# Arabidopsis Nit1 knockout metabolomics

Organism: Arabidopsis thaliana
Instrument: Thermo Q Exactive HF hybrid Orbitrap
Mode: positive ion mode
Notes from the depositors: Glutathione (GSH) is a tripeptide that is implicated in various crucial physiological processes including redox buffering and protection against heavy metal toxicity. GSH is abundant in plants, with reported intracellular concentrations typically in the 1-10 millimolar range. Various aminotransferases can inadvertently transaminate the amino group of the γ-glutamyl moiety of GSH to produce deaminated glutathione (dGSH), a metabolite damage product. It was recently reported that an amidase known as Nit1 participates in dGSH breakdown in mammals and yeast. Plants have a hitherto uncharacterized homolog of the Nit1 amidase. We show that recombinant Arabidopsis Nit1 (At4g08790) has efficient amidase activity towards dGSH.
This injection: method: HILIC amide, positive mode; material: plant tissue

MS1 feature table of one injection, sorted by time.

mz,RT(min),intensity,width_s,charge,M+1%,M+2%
161.0921,8.24,4.0e6,5,-,-,-
346.0550,8.24,2.0e6,3,1,14,-
527.1665,8.24,1.1e6,2,-,-,-
100.0758,8.24,7.5e6,5,-,-,-
102.0551,8.24,5.8e6,5,-,-,-
118.0652,8.25,1.9e6,6,-,-,-
64.0190,8.26,6.3e6,4,-,-,-
64.0201,8.26,4.0e6,4,-,-,-
73.0289,8.26,1.8e6,4,-,-,-
170.1653,8.27,5.2e6,4,1,11,-
115.0867,8.27,4.8e6,1,-,-,-
245.1610,8.27,3.2e6,5,1,13,-
331.1503,8.27,6.7e6,3,1,19,-
388.1352,8.27,4.2e6,3,1,11,-
214.0834,8.27,2.0e6,5,-,-,-
488.2104,8.27,1.8e6,2,-,-,-
344.0757,8.27,1.3e6,2,-,-,-
258.1096,8.28,2.5e6,4,-,-,-
289.1218,8.28,1.7e6,3,-,-,-
196.0642,8.28,1.2e6,10,-,-,-
124.0870,8.29,6.5e6,3,1,7,-
176.1050,8.29,4.0e6,2,-,-,-
70.0652,8.29,3.1e6,2,-,-,-
125.0710,8.29,2.2e6,3,-,-,-
349.2088,8.29,1.8e6,2,-,-,-
164.0919,8.29,1.6e6,4,-,-,-
146.1652,8.29,1.6e6,4,-,-,-
398.1296,8.29,1.5e6,5,-,-,-
131.1292,8.29,1.3e6,3,-,-,-
370.1643,8.29,1.2e6,2,-,-,-
97.0761,8.29,1.2e6,3,-,-,-
143.0946,8.29,1.1e6,2,-,-,-
207.0802,8.29,1.1e6,3,-,-,-
259.1403,8.29,1.0e6,8,-,-,-
152.0568,8.29,7.2e6,3,-,-,-
312.1305,8.29,6.7e6,2,1,10,-
251.1062,8.29,4.8e6,3,-,-,-
176.0919,8.29,4.2e6,3,-,-,-
139.0867,8.29,2.2e6,2,-,-,-
517.2244,8.29,1.9e6,3,-,-,-
421.1931,8.29,1.6e6,2,-,-,-
465.2348,8.29,1.4e6,7,1,39,-
156.0768,8.29,1.3e6,6,-,-,-
381.0797,8.30,8.4e6,7,-,-,-
127.0390,8.30,4.6e6,1,-,-,-
233.1210,8.30,4.5e6,5,2,33,-
254.1137,8.30,2.7e6,3,1,12,-
85.0284,8.30,2.6e6,1,-,-,-
143.0816,8.31,1.2e6,4,-,-,-
361.0705,8.31,1.1e6,3,-,-,-
462.1820,8.32,4.8e6,3,1,20,-
400.1451,8.32,4.7e6,2,-,-,-
342.1397,8.32,4.1e6,2,1,14,-
256.1021,8.32,4.1e6,3,-,-,-
238.0923,8.32,2.7e6,3,-,-,-
252.1081,8.32,2.1e6,8,-,-,-
239.0586,8.32,1.9e6,4,-,-,-
580.2089,8.32,1.6e6,2,-,-,-
515.2603,8.32,1.3e6,3,1,34,-
522.2025,8.32,1.2e6,2,-,-,-
284.0979,8.32,1.1e6,4,-,-,-
592.2081,8.32,1.1e6,1,-,-,-
204.0868,8.32,1.1e6,7,-,-,-
347.0952,8.32,1.0e6,2,-,-,-
205.0821,8.32,1.0e6,4,-,-,-
289.0920,8.33,7.8e6,4,1,14,-
263.0876,8.33,6.4e6,2,1,11,8
198.0973,8.33,5.7e6,4,1,8,-
259.0815,8.33,3.9e6,4,1,13,-
69.0336,8.33,3.4e6,4,-,-,-
307.1026,8.33,3.2e6,4,1,11,-
99.0441,8.33,2.6e6,4,-,-,-
90.0356,8.33,2.4e6,4,-,-,-
274.0924,8.33,1.8e6,3,-,-,-
109.0285,8.33,1.7e6,3,-,-,-
358.1346,8.33,1.6e6,3,-,-,-
90.0374,8.33,1.4e6,4,-,-,-
527.1586,8.33,1.4e6,2,-,-,-
363.0685,8.33,9.8e5,2,-,-,-
147.0764,8.33,6.3e6,2,-,-,-
168.0656,8.33,1.3e6,3,-,-,-
115.0391,8.33,1.0e6,4,-,-,-
271.0815,8.33,1.0e6,3,-,-,-
234.0974,8.34,4.1e6,4,1,12,-
246.1450,8.34,3.9e6,2,1,12,-
265.1218,8.34,2.8e6,3,-,-,-
300.1286,8.34,2.4e6,4,1,8,5
252.1443,8.34,2.4e6,3,1,7,-
330.1397,8.34,1.1e6,10,-,-,-
210.0798,8.34,1.1e6,5,-,-,-
144.0656,8.35,7.1e6,3,-,-,-
504.1927,8.35,4.5e6,3,1,23,-
222.0797,8.35,4.1e6,6,-,-,-
261.1083,8.35,3.8e6,3,1,11,-
340.1241,8.35,3.2e6,6,1,17,-
726.3823,8.35,1.2e6,2,2,82,-
175.1190,8.35,1.1e6,5,-,-,-
124.0395,8.35,5.9e6,2,-,-,-
143.1544,8.35,3.1e6,3,-,-,-
174.0875,8.35,2.7e6,5,-,-,-
209.0446,8.35,1.3e6,3,-,-,-
263.1240,8.36,3.8e6,5,1,12,-
98.0601,8.36,2.2e6,3,-,-,-
180.0657,8.36,1.0e6,4,-,-,-
487.1559,8.36,1.0e6,4,1,40,-
382.0829,8.36,1.0e6,7,-,-,-
116.0707,8.37,4.3e6,6,-,-,-
148.0792,8.37,3.9e6,3,1,4,-
388.1817,8.37,1.9e6,6,1,16,-
130.0864,8.37,1.5e6,3,-,-,-
616.1513,8.37,1.5e6,2,-,-,-
429.0433,8.37,4.2e6,2,1,16,-
294.1188,8.37,4.2e6,4,1,13,-
90.0551,8.37,2.4e6,6,-,-,-
413.0694,8.37,2.2e6,2,1,19,-
466.1196,8.37,1.6e6,2,-,-,-
230.1138,8.37,1.3e6,4,-,-,-
354.0790,8.37,1.3e6,2,-,-,-
244.1658,8.37,1.3e6,4,-,-,-
467.1775,8.37,1.2e6,3,1,28,-
84.0808,8.37,1.0e6,3,-,-,-
293.1168,8.38,7.4e6,3,-,-,-
195.0688,8.38,5.5e6,2,1,8,-
245.1134,8.38,5.2e6,3,1,12,-
275.1352,8.38,3.5e6,2,1,10,15
157.0609,8.38,1.9e6,8,-,-,-
379.1035,8.38,1.4e6,2,-,-,-
228.0539,8.38,1.1e6,3,-,-,-
220.0818,8.38,1.0e6,3,-,-,-
231.1709,8.38,1.0e6,3,-,-,-
85.0285,8.38,5.9e6,2,-,-,-
230.0790,8.38,3.2e6,3,1,8,-
231.1817,8.38,2.5e6,3,-,-,-
178.1076,8.38,2.1e6,3,-,-,-
175.0715,8.38,1.2e6,2,-,-,-
347.1565,8.38,1.1e6,2,-,-,-
315.1288,8.39,2.3e6,3,-,-,-
284.1165,8.39,2.0e6,6,-,-,-
400.1453,8.39,1.9e6,3,1,19,-
390.1609,8.39,1.8e6,3,-,-,-
117.0547,8.39,1.8e6,3,-,-,-
64.0309,8.39,1.0e6,3,-,-,-
257.1263,8.39,9.8e5,3,-,-,-
153.0759,8.40,5.3e6,3,1,5,13
390.0857,8.40,2.2e6,2,1,16,-
337.1109,8.40,1.9e6,4,-,-,-
184.1083,8.40,1.8e6,3,-,-,-
370.0983,8.40,1.1e6,3,-,-,-
128.0707,8.41,4.1e6,2,-,-,-
192.1001,8.41,2.3e6,3,-,-,-
730.1674,8.41,1.3e6,3,1,29,-
173.0923,8.42,5.4e6,4,1,15,-
220.1294,8.42,1.5e6,3,-,-,-
652.8117,8.42,1.0e6,2,-,-,-
252.1444,8.43,3.8e6,2,1,13,-
192.0868,8.43,4.9e6,2,-,-,-
198.0891,8.43,2.5e6,5,-,-,-
199.1887,8.43,1.2e6,50,-,-,-
187.1079,8.44,4.0e6,2,-,-,-
131.0528,8.44,2.1e6,2,-,-,-
128.1183,8.45,7.9e6,2,-,-,-
146.1420,8.45,6.4e6,2,1,5,-
180.0691,8.45,5.4e6,2,-,-,-
198.1239,8.45,4.9e6,2,1,11,-
114.1027,8.45,2.7e6,2,-,-,-
72.0809,8.45,2.1e6,3,-,-,-
104.1069,8.45,1.6e6,2,-,-,-
74.0714,8.45,1.2e6,2,-,-,-
286.1512,8.45,1.0e6,2,-,-,-
402.2480,8.46,5.9e6,2,-,-,-
256.1032,8.46,1.3e6,2,-,-,-
280.0925,8.47,4.0e6,3,-,-,-
296.0660,8.47,3.9e6,3,-,-,-
185.0324,8.47,1.6e6,4,-,-,-
130.0540,8.47,5.8e6,2,-,-,-
125.0002,8.47,5.6e6,2,-,-,-
130.0567,8.47,3.2e6,2,-,-,-
98.9844,8.47,2.7e6,4,-,-,-
64.7769,8.47,2.2e6,5,-,-,-
64.7780,8.47,1.6e6,5,-,-,-
184.0735,8.48,4.5e6,5,-,-,-
253.1189,8.48,2.9e6,5,-,-,-
144.9212,8.49,2.5e6,4,-,-,-
393.1270,8.50,8.2e6,3,-,-,-
293.1458,8.50,5.3e6,4,-,-,-
149.2796,8.50,2.6e6,3,-,-,-
263.2480,8.50,2.2e6,4,-,-,-
135.0813,8.50,6.9e6,7,-,-,-
171.0765,8.50,6.8e6,4,-,-,-
258.1355,8.50,4.1e6,5,-,-,-
131.0472,8.50,3.5e6,4,-,-,-
258.0804,8.50,2.3e6,4,-,-,-
256.9769,8.50,1.8e6,4,-,-,-
151.1016,8.50,1.8e6,3,-,-,-
259.2531,8.50,1.7e6,8,-,-,-
129.0659,8.51,2.4e6,8,-,-,-
280.1392,8.51,1.8e6,2,-,-,-
169.0585,8.52,3.3e6,5,-,-,-
258.0379,8.52,3.2e6,3,-,-,-
316.1871,8.52,2.0e6,2,-,-,-
